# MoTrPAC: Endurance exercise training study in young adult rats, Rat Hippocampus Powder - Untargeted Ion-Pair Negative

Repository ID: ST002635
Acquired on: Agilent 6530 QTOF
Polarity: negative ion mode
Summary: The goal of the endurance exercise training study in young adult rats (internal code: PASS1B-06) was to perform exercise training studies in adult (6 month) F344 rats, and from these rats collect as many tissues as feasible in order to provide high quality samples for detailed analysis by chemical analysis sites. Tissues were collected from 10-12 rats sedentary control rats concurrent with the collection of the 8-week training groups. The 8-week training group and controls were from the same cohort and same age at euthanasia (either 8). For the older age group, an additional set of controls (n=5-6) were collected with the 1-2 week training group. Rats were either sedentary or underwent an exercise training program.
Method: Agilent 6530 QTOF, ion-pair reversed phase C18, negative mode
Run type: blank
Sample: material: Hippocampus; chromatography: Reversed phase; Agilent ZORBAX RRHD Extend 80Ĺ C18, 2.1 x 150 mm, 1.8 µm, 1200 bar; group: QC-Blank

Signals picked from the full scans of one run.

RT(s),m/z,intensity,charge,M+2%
405,141.017,2.7e3,-,-
406,664.962,2.8e3,-,-
407,505.001,1.0e4,-,-
407,422.998,8.5e3,-,-
407,670.979,2.1e3,1,-
408,580.987,4.2e3,1,-
408,546.990,2.9e3,-,-
408,340.995,2.3e3,-,-
409,598.958,3.2e3,-,-
410,680.961,2.3e3,1,-
410,606.967,2.1e3,-,-
411,622.973,3.8e3,-,-
417,556.970,2.2e3,-,-
427,628.992,3.5e3,-,-
428,498.984,4.9e3,-,-
429,704.976,2.1e3,-,-
430,387.027,2.9e3,-,-
430,440.970,2.2e3,-,-
430,234.976,2.1e3,-,-
432,582.958,2.0e3,-,-
436,1051.947,2.7e3,-,-
436,662.989,2.4e3,-,-
437,480.984,4.1e3,-,-
438,604.974,2.9e3,-,-
443,463.012,4.6e3,-,-
443,522.972,3.4e3,1,-
446,593.020,2.6e3,-,-
446,562.986,2.3e3,-,-
449,130.945,9.3e3,-,-
449,587.003,6.6e3,-,-
451,381.009,3.4e3,-,-
451,217.003,2.8e3,-,-
451,115.921,2.2e3,-,-
453,536.176,2.4e3,-,-
454,511.018,3.5e3,-,-
454,132.924,3.2e3,-,-
458,454.174,3.5e3,1,-
458,214.182,2.8e3,-,-
458,710.994,2.7e3,-,-
460,378.188,2.2e3,-,-
460,372.171,2.0e3,-,-
461,460.191,2.8e3,-,-
461,545.013,2.7e3,-,-
461,669.006,2.7e3,1,-
463,469.029,3.6e3,-,-
465,146.966,1.1e4,-,-
469,507.975,2.0e3,-,-
512,130.944,2.5e3,-,-
513,116.929,2.2e3,-,-
514,361.074,3.1e3,-,-
558,982.990,1.0e5,1,5
558,980.016,7.3e4,1,6
558,1051.946,3.7e3,-,-
585,137.038,3.1e3,-,-
586,59.015,2.7e3,-,-
587,61.989,7.1e3,-,-
610,832.571,3.2e3,-,-
617,835.545,3.7e3,1,20
632,691.276,2.7e4,1,13
632,408.130,1.8e4,1,-
632,713.259,1.6e4,1,14
632,345.135,1.3e4,1,-
632,430.112,1.1e4,1,-
632,795.261,1.1e4,1,16
632,798.237,9.2e3,1,14
632,1081.382,6.9e3,1,32
632,445.060,6.7e3,1,-
632,512.115,4.3e3,1,-
632,591.144,3.8e3,1,-
632,1166.359,2.9e3,1,35
632,1163.382,2.1e3,1,-
633,146.966,1.4e4,-,-
633,427.138,8.8e3,1,-
633,509.141,6.9e3,1,7
633,515.089,6.4e3,1,-
633,883.214,5.3e3,1,-
633,877.263,5.0e3,1,16
633,600.068,4.4e3,1,15
633,685.045,3.7e3,1,-
633,770.024,3.2e3,1,-
633,968.191,3.1e3,1,-
633,1053.168,2.7e3,1,25
633,673.146,2.4e3,-,-
633,959.266,2.4e3,-,-
634,880.241,2.5e3,1,31
634,594.119,2.2e3,1,-
635,855.000,3.3e3,1,-
637,741.809,3.1e3,-,-
637,656.832,2.3e3,-,-
638,826.787,2.5e3,-,-
639,911.764,2.1e3,-,-
641,996.742,2.0e3,-,-
672,194.989,4.3e3,-,-
672,178.977,2.4e3,-,-
672,84.991,2.4e3,-,-
673,124.984,1.4e4,-,-
673,130.944,8.7e3,-,-
673,130.993,3.0e3,-,-
673,327.197,2.7e3,-,-
674,132.924,3.5e3,-,-
675,115.921,2.5e3,-,-
675,226.995,2.3e3,-,-
677,112.986,2.9e3,-,-
679,326.194,1.8e4,-,-
679,100.934,2.2e3,-,-
682,1166.697,4.5e3,-,-
682,1081.719,4.3e3,-,-
682,826.786,4.2e3,-,-
682,741.808,3.8e3,-,-
682,656.831,3.0e3,-,-
683,911.764,4.4e3,1,-
683,996.741,3.9e3,-,-
683,571.853,3.2e3,-,-
692,366.265,3.6e3,1,-
692,399.323,2.7e3,1,-
693,59.015,3.9e3,-,-
693,372.214,3.7e3,1,-
693,402.298,2.6e3,-,-
696,316.921,2.5e3,-,-
699,477.184,3.7e3,-,-
699,401.899,2.3e3,-,-
700,168.990,2.4e3,-,-
701,212.980,5.0e3,-,-
711,357.312,2.2e3,1,-
716,402.298,8.4e3,1,8
716,399.323,8.2e3,1,8
717,339.302,4.3e3,1,-
717,244.986,2.5e3,-,-
720,943.998,3.7e3,2,-
727,432.271,3.0e3,1,-
729,339.302,2.5e3,-,-
732,551.032,2.1e3,-,-
733,469.029,2.3e3,-,-
737,463.013,4.3e3,1,-
737,587.004,2.1e3,-,-
738,545.016,3.1e3,-,-
738,505.003,2.3e3,-,-
738,465.987,2.1e3,-,-
738,539.000,2.1e3,-,-
743,225.927,3.1e3,-,-
747,414.262,2.9e3,1,-
772,327.197,2.1e3,-,-
779,695.025,2.0e3,-,-
781,558.328,3.3e3,1,-
787,551.033,2.1e3,-,-
790,356.172,4.6e3,-,-
790,378.154,4.0e3,-,-
790,293.176,3.6e3,1,-
790,375.179,3.2e3,-,-
796,982.990,7.1e4,1,4
796,980.016,4.5e4,1,6
797,677.034,2.4e3,-,-
797,671.033,2.0e3,-,-
798,735.045,2.1e3,-,-
799,707.036,2.3e3,-,-
799,60.187,2.1e3,-,-
799,615.028,2.1e3,-,-
799,601.029,2.1e3,-,-
800,647.037,2.3e3,-,-
801,823.041,2.1e3,-,-
802,697.042,2.6e3,-,-
802,657.040,2.4e3,-,-
802,627.040,2.3e3,-,-
802,731.040,2.1e3,-,-
802,641.027,2.0e3,-,-
803,813.046,2.3e3,-,-
804,789.035,2.4e3,-,-
804,843.053,2.1e3,-,-
805,691.035,2.8e3,-,-
805,733.042,2.8e3,-,-
805,791.043,2.6e3,-,-
805,699.044,2.6e3,-,-
806,671.037,2.3e3,-,-
806,729.042,2.2e3,-,-
806,823.052,2.1e3,1,-
807,737.039,2.5e3,-,-
807,675.033,2.4e3,-,-
807,815.049,2.4e3,-,-
807,703.042,2.3e3,-,-
808,558.328,6.7e3,1,-
808,555.354,3.3e3,-,-
808,721.043,2.7e3,-,-
808,679.034,2.6e3,-,-
808,673.033,2.4e3,-,-
808,843.051,2.4e3,-,-
808,665.032,2.3e3,1,-
808,649.024,2.2e3,-,-
809,723.038,2.7e3,-,-
809,727.036,2.6e3,-,-
809,861.055,2.4e3,1,-
809,651.027,2.3e3,-,-
809,713.043,2.3e3,-,-
809,749.045,2.3e3,-,-
809,799.055,2.1e3,-,-
810,316.921,2.6e3,-,-
810,793.045,2.5e3,-,-
810,773.043,2.4e3,-,-
810,787.053,2.3e3,-,-
811,845.050,2.4e3,-,-
811,873.052,2.3e3,-,-
811,827.040,2.3e3,-,-
811,735.042,2.2e3,-,-
812,821.047,2.4e3,-,-
812,857.054,2.2e3,-,-
813,747.042,2.9e3,-,-
813,713.033,2.7e3,-,-
813,767.044,2.5e3,-,-
813,693.031,2.5e3,-,-
813,783.053,2.3e3,-,-
813,877.060,2.2e3,1,85
813,817.047,2.2e3,-,-
814,761.041,2.7e3,-,-
814,765.040,2.7e3,-,-
814,799.045,2.6e3,-,-
814,669.030,2.5e3,1,-
814,819.049,2.4e3,-,-
814,853.055,2.4e3,-,-
814,839.047,2.3e3,-,-
814,711.037,2.2e3,-,-
814,655.037,2.1e3,-,-
814,661.029,2.1e3,-,-
814,749.038,2.1e3,-,-
815,757.042,2.8e3,-,-
815,715.039,2.8e3,-,-
815,741.044,2.7e3,-,-
815,825.052,2.3e3,-,-
815,699.026,2.2e3,-,-
815,837.051,2.1e3,-,-
815,831.054,2.1e3,-,-
815,827.053,2.1e3,-,-
816,779.047,3.0e3,1,87
816,709.037,2.7e3,-,-
816,763.039,2.5e3,-,-
816,769.046,2.4e3,-,-
816,855.052,2.4e3,-,-
817,805.048,2.8e3,-,-
817,733.034,2.8e3,1,-
817,725.040,2.7e3,1,-
817,771.048,2.6e3,-,-
817,701.036,2.6e3,-,-
817,755.047,2.5e3,1,-
817,663.032,2.3e3,-,-
817,731.031,2.1e3,-,-
818,785.049,2.7e3,-,-
818,801.045,2.6e3,-,-
818,745.036,2.5e3,1,-
818,835.052,2.2e3,-,-
818,833.048,2.2e3,-,-
818,839.058,2.2e3,-,-
818,681.035,2.2e3,-,-
818,869.057,2.1e3,-,-
818,847.054,2.1e3,-,-
819,633.033,2.7e3,-,-
819,751.036,2.6e3,-,-
819,705.040,2.3e3,-,-
819,783.035,2.2e3,-,-
819,645.029,2.0e3,-,-
820,823.046,2.7e3,-,-
820,789.037,2.6e3,-,-
820,797.046,2.6e3,1,-
820,753.040,2.3e3,1,101
821,359.184,3.4e3,-,-
821,683.033,2.9e3,1,-
821,775.045,2.6e3,1,-
821,829.048,2.6e3,-,-
821,793.054,2.4e3,-,-
821,849.057,2.1e3,1,-
822,362.159,4.4e3,-,-
822,795.043,2.7e3,-,-
822,277.181,2.7e3,-,-
822,743.044,2.6e3,1,-
822,841.046,2.4e3,-,-
822,811.047,2.4e3,1,-
823,695.035,3.0e3,-,-
823,803.046,2.9e3,-,-
823,759.040,2.8e3,-,-
823,787.044,2.7e3,-,-
823,769.035,2.6e3,-,-
823,717.031,2.3e3,-,-
824,537.343,6.4e3,1,-
824,739.041,3.1e3,-,-
824,727.029,2.5e3,-,-
824,789.048,2.4e3,-,-
824,729.034,2.4e3,-,-
824,707.037,2.1e3,-,-
824,792.056,2.1e3,-,-
825,757.525,3.7e3,-,-
825,809.045,2.6e3,-,-
825,765.047,2.4e3,-,-
825,833.047,2.0e3,-,-
826,515.314,5.2e3,1,-
826,777.035,2.9e3,1,-
826,817.055,2.4e3,1,-
826,705.030,2.1e3,-,-
826,772.053,2.1e3,-,-
827,542.333,2.9e5,1,6
827,539.358,2.4e5,1,8
827,146.966,1.2e4,-,-
827,1019.701,1.1e4,1,26
827,838.542,5.0e3,1,-
827,621.360,4.5e3,1,-
827,141.017,4.1e3,-,-
827,525.342,3.6e3,1,-
827,777.044,2.8e3,1,-
827,755.045,2.3e3,1,-
827,783.044,2.2e3,-,-
828,747.043,2.5e3,-,-
829,790.053,2.2e3,-,-
830,868.065,2.8e3,-,-
830,723.032,2.0e3,-,-
833,953.048,2.6e3,-,-
834,496.306,2.2e3,-,-
835,59.014,6.4e3,-,-
835,367.213,5.6e3,-,-
836,826.786,5.9e3,-,-
839,411.250,2.9e3,1,-
840,486.876,2.6e3,-,-
841,1166.695,5.3e3,-,-
841,401.899,3.6e3,-,-
841,1038.020,2.4e3,-,-
842,1123.018,2.4e3,-,-
843,391.290,2.6e3,-,-
846,467.287,3.6e3,-,-
846,231.943,2.4e3,-,-
846,1105.046,2.2e3,-,-
847,124.984,1.1e4,-,-
847,327.197,2.1e3,-,-
848,1081.718,5.2e3,-,-
848,389.309,3.3e3,-,-
848,484.277,2.9e3,-,-
848,1038.030,2.6e3,1,-
849,911.763,5.1e3,-,-
850,472.003,2.1e3,-,-
851,571.854,3.5e3,-,-
851,1181.056,2.3e3,-,-
851,1179.057,2.3e3,-,-
851,1185.057,2.1e3,-,-
851,1175.056,2.0e3,1,91
855,326.184,1.3e4,-,-
855,911.736,6.0e3,-,-
855,571.837,3.7e3,-,-
855,472.247,3.0e3,-,-
855,1122.992,2.7e3,-,-
855,868.036,2.6e3,-,-
855,486.862,2.6e3,-,-
855,1125.012,2.3e3,-,-
855,316.912,2.1e3,-,-
855,1197.020,2.1e3,-,-
856,826.761,5.7e3,-,-
856,1166.660,5.5e3,-,-
856,1137.012,2.3e3,-,-
856,391.278,2.2e3,-,-
857,996.710,6.4e3,-,-
857,401.887,3.8e3,-,-
857,130.940,3.6e3,-,-
857,1079.014,2.1e3,-,-
858,467.273,3.7e3,-,-
858,953.011,2.9e3,1,43
858,1175.017,2.3e3,-,-
858,1122.981,2.3e3,-,-
858,1147.015,2.2e3,-,-
858,1173.017,2.1e3,-,-
859,470.247,1.7e4,1,-
859,656.811,4.7e3,-,-
860,124.981,9.8e3,-,-
860,1179.012,2.3e3,1,90
860,1108.021,2.2e3,-,-
860,1165.005,2.1e3,-,-
861,146.962,9.8e3,-,-
861,554.329,2.7e3,-,-
861,1110.015,2.1e3,1,-
861,1120.021,2.0e3,-,-
862,265.140,6.7e3,1,-
862,529.336,3.7e3,-,-
862,557.304,3.2e3,-,-
862,1136.026,2.1e3,-,-
862,471.989,2.1e3,-,-
864,572.293,4.6e3,-,-
864,1144.027,2.4e3,1,76
864,1152.024,2.3e3,1,-
864,1040.013,2.2e3,-,-
865,806.988,4.8e3,-,-
865,327.187,2.5e3,-,-
865,1124.020,2.1e3,-,-
865,1140.023,2.1e3,-,-
865,1170.018,2.1e3,1,-
865,1174.035,2.1e3,-,-
866,297.144,3.7e4,1,5
866,561.342,1.3e4,1,10
866,552.070,5.9e3,-,-
866,484.263,4.0e3,-,-
866,379.144,2.7e3,-,-
866,468.272,2.7e3,-,-
866,1112.024,2.4e3,-,-
866,1084.021,2.1e3,-,-
866,1068.019,2.0e3,-,-
867,382.120,7.2e3,-,-
867,637.044,6.6e3,1,-
867,891.969,5.9e3,-,-
867,467.094,5.8e3,1,-
